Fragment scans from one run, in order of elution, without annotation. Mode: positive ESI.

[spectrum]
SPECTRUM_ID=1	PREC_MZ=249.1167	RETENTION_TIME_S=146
Product m/z|intensity
119.0581|25
128.0625|10
131.0583|32
132.0679|48
133.0705|17
145.0770|24
147.0546|13
148.0605|12
156.0684|21
157.0760|26
158.0849|100
159.0880|39
169.0784|23
170.0802|21
171.0927|44
172.0975|16
173.0661|16
174.0782|20
175.1240|67
176.1256|13
183.0909|24
184.0973|15
185.1079|75
186.1096|12
189.1015|33
190.1045|13
195.0891|15
203.1192|14
209.1714|12
213.1020|87
214.1031|26
229.1337|27
231.1120|46
232.1162|36
247.1408|13
249.1200|11

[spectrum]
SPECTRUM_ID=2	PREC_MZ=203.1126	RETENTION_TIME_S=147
Product m/z|intensity
92.0275|3
92.0485|5
96.1023|3
98.9761|3
104.0485|3
110.0774|3
118.0507|4
119.0596|48
120.0658|7
129.0447|8
130.0365|4
131.0603|71
132.0679|100
133.0725|11
143.0573|6
144.0621|4
145.0070|4
145.0757|54
147.0590|3
157.0778|14
158.0834|27
159.0901|13
160.0888|3
169.0760|13
170.0845|8
171.0904|5
172.0999|5
173.1076|56
173.1444|3
174.1108|3
185.0677|4
185.1069|13
186.1031|3
187.1231|42
188.0981|4
188.1300|4

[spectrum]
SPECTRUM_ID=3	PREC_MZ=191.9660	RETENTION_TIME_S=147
Product m/z|intensity
71.0563|9
88.1002|10
98.9794|8
107.0687|11
114.9463|9
119.0590|18
120.0760|10
121.0696|10
129.9486|9
131.0610|27
132.0654|12
132.9593|16
133.0728|9
134.0542|9
135.1085|11
143.0011|10
144.0565|9
145.0224|9
145.0789|17
146.0879|8
147.0796|9
148.0781|9
150.9676|8
157.0800|30
158.0816|26
158.1350|8
159.0849|18
159.9684|10
160.0955|9
172.0889|17
172.1124|8
173.0697|10
173.1063|100
174.1100|22
188.1025|9
190.0768|10

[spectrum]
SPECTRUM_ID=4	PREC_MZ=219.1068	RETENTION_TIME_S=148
Product m/z|intensity
57.0603|10
68.9135|13
98.9764|54
109.1031|10
119.0618|17
129.0432|18
129.0682|10
131.0598|49
132.0669|38
132.9535|10
138.9564|10
141.1143|9
142.9589|11
145.0758|43
145.1000|10
146.0801|15
147.0940|11
153.0550|11
156.0735|13
157.0742|21
158.0824|10
159.0907|79
161.0996|10
165.1327|12
171.0910|17
173.1072|60
174.0895|10
174.1089|18
183.0948|11
190.0987|18
192.0118|10
197.1063|22
199.1218|100
200.1254|19
201.1021|52
217.1315|30

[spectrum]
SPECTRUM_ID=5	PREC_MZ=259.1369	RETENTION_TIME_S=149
Product m/z|intensity
98.9745|59
99.9747|24
100.9705|29
109.0633|22
119.0588|76
131.0590|48
132.0659|52
145.0767|100
146.0860|28
147.0892|30
155.0063|20
156.0688|26
158.0872|33
159.0910|37
160.9873|28
171.0906|40
172.1010|28
182.0885|40
183.0901|23
187.1255|23
189.0988|42
197.1020|28
201.0996|28
202.1025|37
203.1191|73
207.0959|23
208.1030|19
213.1390|24
215.1198|69
216.1212|28
217.1363|24
223.1227|23
234.1010|19
241.1335|63
243.1118|39
243.1550|42

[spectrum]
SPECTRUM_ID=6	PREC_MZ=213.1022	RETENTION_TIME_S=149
Product m/z|intensity
52.0696|8
100.8686|9
111.9969|8
114.9457|10
116.9240|8
120.0787|33
122.0968|32
129.0637|7
130.0665|8
130.9593|7
131.0604|10
131.9531|16
132.0685|9
132.9588|100
133.0748|12
142.9526|39
149.9626|12
150.9675|22
152.0995|8
153.1387|9
156.0828|17
157.0796|8
158.0901|11
169.0799|12
172.1176|9
173.9639|8
181.0919|20
182.0972|14
183.0878|11
185.1051|29
191.0074|8
195.1009|8
197.1066|17
198.1193|9
199.1239|8
211.1364|9

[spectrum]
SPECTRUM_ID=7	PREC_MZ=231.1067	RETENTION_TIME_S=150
Product m/z|intensity
107.0500|5
111.9865|4
119.0586|6
122.8331|5
130.9612|4
131.0594|32
132.0679|43
143.0559|5
145.0757|15
146.0851|4
150.9711|6
155.0564|4
156.0677|18
157.0779|10
158.0841|6
161.0753|5
169.0750|15
170.0843|14
171.0904|12
173.1084|11
174.1168|6
183.0880|11
184.0962|7
185.1070|100
186.1079|11
187.0878|4
187.1220|9
191.9750|7
195.0929|7
203.0848|4
203.1174|4
211.1158|5
213.1046|12
213.1409|6
214.0982|5
229.1317|17

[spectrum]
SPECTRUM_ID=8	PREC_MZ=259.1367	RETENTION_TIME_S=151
Product m/z|intensity
95.0917|19
98.9745|52
99.0791|18
111.0855|19
114.9457|25
116.9863|23
119.0596|55
121.1006|44
123.0805|57
126.9623|19
127.0552|100
130.9822|18
131.0595|23
132.0698|50
132.9589|31
145.0755|62
145.0938|28
149.1052|21
158.0811|33
159.0948|50
162.0959|31
169.0774|29
171.0918|31
177.0037|29
183.0913|44
185.1157|23
189.1025|18
191.0653|17
197.1072|26
213.1396|32
215.1207|47
225.1666|19
241.1371|32
242.1366|21
243.1123|22
257.1257|30

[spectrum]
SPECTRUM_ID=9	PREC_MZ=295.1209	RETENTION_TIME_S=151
Product m/z|intensity
98.9729|19
103.0453|11
119.0649|15
120.0914|12
131.0600|100
132.0658|23
132.9548|22
133.0760|25
135.1155|12
142.9512|19
145.0488|11
145.0752|31
146.0809|11
149.0251|12
162.0401|11
171.1460|13
173.1184|13
173.9603|47
174.0984|18
175.0865|16
191.9706|25
192.0616|14
195.0865|12
199.1675|14
201.1018|12
203.1163|12
204.1199|13
206.1284|14
210.0670|11
214.1448|12
215.1266|20
223.0916|13
257.1499|13
275.1566|12
276.1678|12
293.1456|12

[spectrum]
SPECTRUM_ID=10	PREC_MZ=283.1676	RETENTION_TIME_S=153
Product m/z|intensity
61.0767|6
62.0802|5
97.9736|5
104.0473|11
104.0652|5
119.0579|5
122.0596|5
131.0601|100
132.0629|23
133.0813|5
134.0911|5
137.0363|5
138.0981|5
139.9969|6
141.0908|6
141.1134|6
145.0033|5
162.9196|5
168.0667|5
169.0839|5
170.1743|6
172.0029|5
174.0957|6
175.0879|10
186.1464|6
187.0350|5
212.0893|5
221.1089|5
233.0707|5
236.1196|5
238.1437|5
239.1403|8
256.1128|5
265.1400|6
273.0736|6
281.1464|12

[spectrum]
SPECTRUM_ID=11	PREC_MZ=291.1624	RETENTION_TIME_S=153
Product m/z|intensity
95.0829|2
119.0580|4
123.0789|7
131.0609|13
132.0683|18
133.0747|11
141.0905|3
145.0762|40
146.0809|7
158.0822|2
169.0774|2
170.0843|3
171.0914|3
172.1010|3
173.1093|6
182.0850|2
183.0926|15
184.0978|4
185.1082|10
197.1074|14
198.1155|6
203.1185|84
204.1218|12
213.1394|23
214.1439|5
215.1200|4
231.1140|8
237.1381|6
249.1219|3
255.1500|100
256.1537|12
271.1434|2
273.1608|46
274.1622|7
275.1567|2

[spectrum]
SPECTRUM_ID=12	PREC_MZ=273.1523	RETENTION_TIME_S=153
Product m/z|intensity
104.0591|7
110.9702|7
110.9932|7
114.9442|11
115.0112|7
116.9298|11
119.0592|11
123.0790|10
131.0603|55
132.0666|34
132.0883|9
132.9574|25
133.0779|17
133.9668|8
145.0752|30
146.0780|12
159.0516|13
161.0687|15
173.9597|22
183.0912|16
185.1068|9
189.0146|7
191.9719|24
197.1080|19
198.1133|12
199.1159|9
213.1399|42
215.1214|25
221.1089|10
227.0954|7
227.1613|7
239.1176|17
241.1284|9
255.1494|100
256.1542|19
257.1276|28

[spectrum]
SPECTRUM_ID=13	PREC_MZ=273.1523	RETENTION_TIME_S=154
Product m/z|intensity
109.0741|10
114.9479|18
119.0666|16
123.0790|18
131.0610|15
132.0652|28
132.9570|58
133.0749|38
142.9539|15
145.0768|56
149.9563|11
150.9691|13
153.0748|11
159.0503|29
159.0900|10
161.0733|11
173.1055|16
173.9617|22
183.0928|20
183.1150|11
184.1014|18
185.1102|21
191.9744|13
197.1086|30
199.0838|12
201.1030|14
203.0904|10
203.1206|13
211.1158|18
213.1396|23
215.1191|15
237.1382|13
255.1489|100
256.1548|30
257.1277|18
257.1584|16

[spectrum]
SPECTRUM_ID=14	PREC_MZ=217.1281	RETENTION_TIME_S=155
Product m/z|intensity
98.9718|3
119.0600|16
131.0597|22
132.0681|91
132.9576|7
133.0736|26
142.9510|3
145.0759|100
146.0816|18
147.0878|3
156.0687|3
157.0734|8
158.0905|4
159.0921|25
160.0956|5
169.0767|7
170.0811|5
171.0918|5
173.1082|6
175.1228|14
176.1286|2
183.0913|9
184.0993|4
199.1240|29
200.1273|2
201.0993|2
201.1380|7

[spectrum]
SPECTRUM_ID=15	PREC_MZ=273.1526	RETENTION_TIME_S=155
Product m/z|intensity
99.9618|11
119.0608|14
123.0798|15
130.9605|13
131.0612|36
132.0673|27
132.9587|40
133.0740|24
142.9527|18
145.0766|32
146.0740|12
151.9720|17
172.0994|14
173.9607|29
182.0823|14
183.0901|16
184.0993|15
191.9719|14
197.1056|19
198.1147|17
203.1187|34
209.1052|13
210.1065|14
211.1208|29
213.1014|14
213.1388|52
214.1479|17
215.1179|22
216.1222|15
237.1413|18
239.1194|19
239.1510|15
255.1507|100
256.1503|20
258.1369|13
271.1479|12

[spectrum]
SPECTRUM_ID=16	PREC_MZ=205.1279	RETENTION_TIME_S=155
Product m/z|intensity
60.8981|2
97.0604|2
98.9721|2
114.1539|3
118.0526|2
119.0595|8
121.0740|3
131.0600|18
132.0672|26
133.0750|30
134.0809|4
135.0877|2
143.0581|6
144.0239|2
144.0626|2
145.0074|3
145.0748|10
146.0738|4
156.0684|6
157.0764|7
158.0836|41
159.0872|6
160.0539|2
169.0766|8
170.0869|4
171.0901|11
171.8897|2
172.0965|4
173.1072|100
173.1759|2
174.1120|19
175.1106|6
185.1062|3
203.1193|4

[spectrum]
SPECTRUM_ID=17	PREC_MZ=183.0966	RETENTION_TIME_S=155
Product m/z|intensity
65.8866|4
92.0504|4
103.0493|4
106.0792|4
110.0107|4
118.0533|6
119.0631|11
119.0844|4
123.0100|4
128.0491|4
131.0367|4
131.0593|47
132.0675|100
133.0703|13
144.0718|5
145.0760|58
146.0794|14
148.0685|4
149.0760|4
155.0345|4
155.0692|4
156.0638|7
157.0749|8
158.0838|6
159.0491|4
159.0918|5
163.0176|4
164.0612|5
165.0981|4
169.0777|4
170.0809|4
171.0939|13
174.0991|7
183.0934|20

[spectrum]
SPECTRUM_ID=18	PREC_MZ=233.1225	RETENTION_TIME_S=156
Product m/z|intensity
119.0595|4
131.0600|52
132.0678|56
133.0713|4
145.0757|15
146.0805|3
158.0819|5
171.0927|6
172.0990|10
173.1072|19
174.1095|3
185.1067|2
187.1237|100
188.1275|11
215.1192|86
216.1212|9

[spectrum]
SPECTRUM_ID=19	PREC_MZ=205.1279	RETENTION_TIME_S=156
Product m/z|intensity
64.9440|4
86.0847|3
92.0443|6
93.0624|3
98.0287|3
109.0706|3
113.8948|3
119.0612|8
120.0760|3
123.0028|3
127.0832|4
130.0636|7
131.0593|23
131.8552|3
132.0678|21
133.0732|22
139.0127|4
143.0618|6
145.0175|4
146.0828|6
151.9818|3
156.0936|4
156.1134|3
157.0757|16
158.0840|23
159.0871|6
161.0706|3
171.0891|14
173.1071|100
174.1116|25
178.0696|4
183.0903|3
185.0575|4
185.1143|6
203.1224|10
205.1301|7

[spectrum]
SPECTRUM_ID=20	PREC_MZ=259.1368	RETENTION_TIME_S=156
Product m/z|intensity
98.9743|53
99.0433|11
107.0790|10
113.9776|9
116.9847|13
119.0604|23
125.0936|17
131.0595|24
132.0684|30
133.0693|15
137.0245|17
139.9992|15
145.0748|100
146.0849|18
149.1148|9
150.0220|11
159.0616|13
159.1344|10
172.1022|25
177.0044|14
181.0219|9
183.0891|19
185.1123|16
186.1086|10
196.0988|11
199.1196|15
201.1406|15
203.1180|21
213.1015|14
213.1397|18
215.1197|40
241.1342|49
242.1378|13
243.1522|23
246.8886|11
257.1307|11

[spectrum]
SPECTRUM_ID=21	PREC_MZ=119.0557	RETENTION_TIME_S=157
Product m/z|intensity
91.0001|42
91.0381|75
92.0421|53
102.0102|100
107.0275|81
107.9740|70
109.0387|69

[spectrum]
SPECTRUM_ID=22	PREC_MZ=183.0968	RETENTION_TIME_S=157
Product m/z|intensity
45.9962|8
74.9093|9
77.9044|9
80.8830|8
91.0498|9
97.0662|19
97.9873|10
98.9699|11
99.9638|8
104.0507|8
111.0393|9
118.0471|10
119.0618|22
120.0564|8
121.1046|8
123.0813|11
129.0456|8
131.0592|49
132.0666|100
134.1002|8
138.0857|9
145.0750|54
146.0801|14
148.0602|8
156.0788|9
157.0775|15
157.1338|9
158.0825|16
158.1050|13
159.0899|13
161.9817|8
169.0708|17
171.0906|8
174.0998|17
175.0968|8
183.0931|33

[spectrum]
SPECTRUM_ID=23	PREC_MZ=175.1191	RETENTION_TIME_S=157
Product m/z|intensity
131.0605|31
132.0686|100
133.0734|16
145.0758|4

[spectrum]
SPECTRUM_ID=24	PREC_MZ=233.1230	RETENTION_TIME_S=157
Product m/z|intensity
104.0485|2
119.0598|3
131.0605|45
132.0678|46
133.0719|4
145.0757|19
146.0811|3
157.0720|3
158.0847|4
171.0918|4
172.1001|7
173.1071|19
187.1240|100
188.1267|9
215.1189|87
216.1227|12

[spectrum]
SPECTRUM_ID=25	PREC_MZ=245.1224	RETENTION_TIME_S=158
Product m/z|intensity
95.0475|16
96.0482|5
104.0490|8
131.0581|34
132.0672|39
133.0751|13
145.0760|40
146.0822|12
147.0996|5
157.0707|8
159.0582|10
159.0922|16
160.0625|6
160.0932|5
169.0759|11
171.0913|8
172.1024|8
173.1079|29
177.1007|6
182.0824|7
183.0926|33
184.0981|24
185.1050|15
188.0917|9
189.1010|11
199.0907|6
199.1229|35
201.1061|13
209.1054|5
210.0853|5
210.1084|5
225.1041|10
226.1068|5
227.1166|100
228.1269|16
229.1350|7

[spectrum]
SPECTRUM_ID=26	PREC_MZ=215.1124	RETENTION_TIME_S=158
Product m/z|intensity
98.9781|12
105.9687|8
108.9973|8
114.9467|19
116.9276|13
119.0587|23
122.0343|9
131.0595|38
131.9504|13
132.0676|71
132.0894|15
132.9579|44
133.0732|11
139.0784|10
142.9544|19
145.0768|38
146.0853|22
150.9658|15
157.0744|24
159.0902|16
161.0666|8
169.0500|10
169.0783|19
171.0906|35
172.0989|11
173.1063|12
173.1273|8
175.1204|12
183.0953|9
187.1320|20
196.1035|11
197.1097|14
199.0907|8
199.1224|100
205.9399|9
213.1369|11

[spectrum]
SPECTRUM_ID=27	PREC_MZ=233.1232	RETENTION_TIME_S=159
Product m/z|intensity
131.0602|21
132.0682|67
133.0722|5
145.0760|17
146.0813|3
158.0839|5
159.0909|3
171.0916|3
172.0989|3
173.1074|10
187.0869|2
187.1242|100
188.1267|8
215.1196|83
216.1219|8

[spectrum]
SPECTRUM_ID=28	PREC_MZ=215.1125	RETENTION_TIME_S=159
Product m/z|intensity
48.0032|5
89.9654|5
95.0897|5
104.0510|6
114.9458|12
119.0572|18
123.0780|5
127.0559|5
131.0599|27
132.0175|5
132.0687|100
132.9579|32
133.0703|8
141.9591|5
142.9554|21
144.0591|5
145.0765|41
146.0801|11
150.9678|12
156.0665|7
157.0881|6
159.0901|7
159.9584|5
167.9816|5
169.0508|8
169.0756|7
170.0863|6
171.0891|10
172.0975|10
183.0972|6
187.1252|37
197.1054|8
198.1186|6
199.1214|23
200.0878|6
213.1421|15

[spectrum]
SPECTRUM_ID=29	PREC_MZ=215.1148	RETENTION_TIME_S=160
Product m/z|intensity
111.0498|8
112.1254|8
114.9430|22
119.0577|13
130.9707|8
131.0590|38
131.9498|16
132.0677|100
132.9577|60
133.0701|23
133.1096|8
142.9526|37
142.9773|7
144.0531|7
145.0761|60
146.0819|16
150.9675|20
155.9734|11
156.0664|11
157.0818|18
158.0887|7
158.9375|8
169.0541|7
170.0861|7
171.0933|11
181.0434|8
183.0938|13
184.0965|12
186.1053|12
187.1209|28
188.1353|7
191.9705|9
197.1023|15
199.1240|28
213.1016|15
213.1467|17

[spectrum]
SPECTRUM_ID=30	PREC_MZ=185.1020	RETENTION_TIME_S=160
Product m/z|intensity
85.8966|10
91.0552|10
100.0792|11
102.0281|9
104.0467|12
108.0629|8
109.0990|9
113.9691|8
119.0593|12
119.8386|9
123.0829|17
124.0815|9
129.0521|25
130.0439|22
131.0577|23
132.0677|65
133.0614|11
139.0104|10
141.8291|12
143.0585|9
144.0644|10
145.0770|21
148.0604|12
156.0678|15
157.0764|28
157.9551|9
158.0766|11
159.0871|13
161.0694|10
164.0358|11
168.0691|11
169.0760|100
170.0838|40
171.0821|13
172.0926|11
182.0827|9

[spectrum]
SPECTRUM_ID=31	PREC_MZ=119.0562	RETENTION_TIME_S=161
Product m/z|intensity
92.0449|100
93.0510|78
116.9715|63

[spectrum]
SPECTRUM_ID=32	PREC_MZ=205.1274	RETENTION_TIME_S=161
Product m/z|intensity
92.0466|3
100.9905|3
109.0097|2
119.0598|26
120.0632|5
122.9455|2
131.0594|17
132.0679|25
133.0743|5
134.0980|2
137.0020|2
139.0198|2
144.0658|6
145.0759|39
146.0818|21
147.0865|2
156.0661|5
157.0763|9
157.1021|3
158.0847|21
159.0899|20
159.1192|3
162.0401|2
169.0733|6
170.0847|3
171.0913|31
172.1004|57
173.1031|9
177.7991|2
185.1098|6
186.1081|8
187.1239|100
188.1252|20
189.1268|4
203.1136|3
205.1311|7

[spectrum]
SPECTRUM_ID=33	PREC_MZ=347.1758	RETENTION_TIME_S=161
Product m/z|intensity
131.0627|14
133.0698|12
145.0778|28
146.9784|9
153.0871|9
159.0906|12
166.0567|10
171.0861|12
173.1001|15
175.1234|17
182.0852|9
183.0910|16
190.1153|9
197.1085|100
197.1406|9
198.1109|31
199.1248|15
201.0993|9
202.9884|9
203.0585|9
211.1166|12
213.1076|9
215.0624|11
215.1178|88
218.1413|14
218.9907|17
221.1084|12
224.9995|10
227.0579|15
228.9730|15
231.0834|11
231.9973|10
243.9901|12
248.0870|10
275.1410|10
329.1809|68

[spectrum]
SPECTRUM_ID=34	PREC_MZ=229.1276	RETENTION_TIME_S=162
Product m/z|intensity
50.9392|3
92.0476|6
104.0458|4
119.0590|24
131.0610|42
132.0670|53
133.0758|59
134.0758|6
136.1577|3
145.0746|25
146.0818|11
152.9149|3
156.0682|15
157.0770|51
158.0827|7
159.0888|5
169.0755|55
170.0824|30
171.0883|11
181.0757|6
182.0830|11
183.0914|43
184.0965|4
185.1115|4
187.1246|10
194.0831|3
195.0918|35
196.0989|36
209.1077|19
210.1166|5
211.0798|5
211.1235|100
212.1277|15
213.1366|9
214.1439|3
215.1215|8

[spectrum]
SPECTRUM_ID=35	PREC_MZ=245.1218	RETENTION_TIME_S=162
Product m/z|intensity
109.0608|6
119.0599|10
125.0565|7
131.0606|45
132.0664|100
133.0742|29
143.0558|6
144.0671|13
145.0771|17
146.0833|11
156.0663|11
157.0769|16
159.0911|9
166.9419|7
169.0752|23
170.0835|23
171.0907|8
172.0988|13
173.0742|12
173.1062|7
182.0806|7
183.0930|29
184.0998|15
185.1084|23
186.1134|9
197.1086|7
198.1165|7
199.1225|97
200.1273|27
209.1063|8
210.1057|6
211.1247|7
225.1048|8
227.1184|51
228.1236|8
229.1305|9

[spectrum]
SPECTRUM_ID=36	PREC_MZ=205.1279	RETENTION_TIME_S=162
Product m/z|intensity
81.0513|4
92.0447|5
117.0791|4
119.0601|36
120.0593|8
121.0062|4
122.9742|4
131.0385|4
131.0590|16
132.0676|30
133.0743|9
136.0031|7
141.0152|4
143.0598|7
144.0674|9
145.0009|4
145.0762|40
146.0869|5
156.0685|13
157.0777|17
158.0832|20
159.0492|4
159.0908|31
160.1254|4
169.0782|11
171.0916|40
172.1014|48
173.0868|4
173.1043|14
185.1130|9
186.1141|4
186.8882|4
187.1238|100
188.1251|18
203.1145|4
205.1313|5

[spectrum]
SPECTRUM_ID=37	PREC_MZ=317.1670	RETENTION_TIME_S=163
Product m/z|intensity
131.0594|6
132.0682|29
132.1363|2
133.0759|5
145.0749|9
157.0753|3
158.0842|4
159.0929|2
169.0788|2
170.0839|5
173.1055|4
175.0284|2
183.0923|2
185.1078|100
186.1128|9
186.1406|3
187.1168|2
199.1220|2
231.1066|2
259.1120|2
283.1392|2

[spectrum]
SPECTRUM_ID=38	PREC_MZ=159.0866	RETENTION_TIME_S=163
Product m/z|intensity
104.0474|6
105.0567|3
119.0589|5
131.0601|84
132.0675|100
133.0705|7
145.0764|30
146.0840|7
156.0678|10
157.0777|3
159.0887|3

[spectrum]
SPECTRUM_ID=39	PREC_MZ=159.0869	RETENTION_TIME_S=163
Product m/z|intensity
104.0472|7
119.0608|3
131.0599|84
132.0677|100
133.0717|7
143.0586|2
145.0762|19
146.0802|13
147.0517|2
156.0675|7
157.0737|4

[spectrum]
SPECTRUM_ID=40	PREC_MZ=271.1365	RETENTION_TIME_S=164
Product m/z|intensity
99.0446|21
109.0625|9
127.0340|7
127.0758|9
131.0586|22
132.0667|18
133.0740|17
134.0858|8
144.0676|9
145.0756|58
146.0805|26
157.0741|21
159.0916|17
160.0924|8
171.0919|100
172.0983|57
173.1075|50
173.9765|9
184.0990|8
185.1116|12
186.1158|8
187.0848|15
187.1216|8
195.0903|9
197.1047|7
199.0917|11
200.0951|9
211.1197|11
212.1295|9
213.1006|19
213.1395|23
227.1214|7
253.1349|14
254.1394|10
255.1129|8
255.1470|33

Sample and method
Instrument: impact
Study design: Marine sea surface water and sea spray aerosol samples were collected over a period of weeks in a mesocosm-type study (CAICE). Surface water was extracted on C18 or carbon (CARB) solid-phase filters and compared with aerosol samples by LC-MS.
Method: injection 10 uL
Extract: aerosol headspace collection
Material: sea spray aerosol
Title: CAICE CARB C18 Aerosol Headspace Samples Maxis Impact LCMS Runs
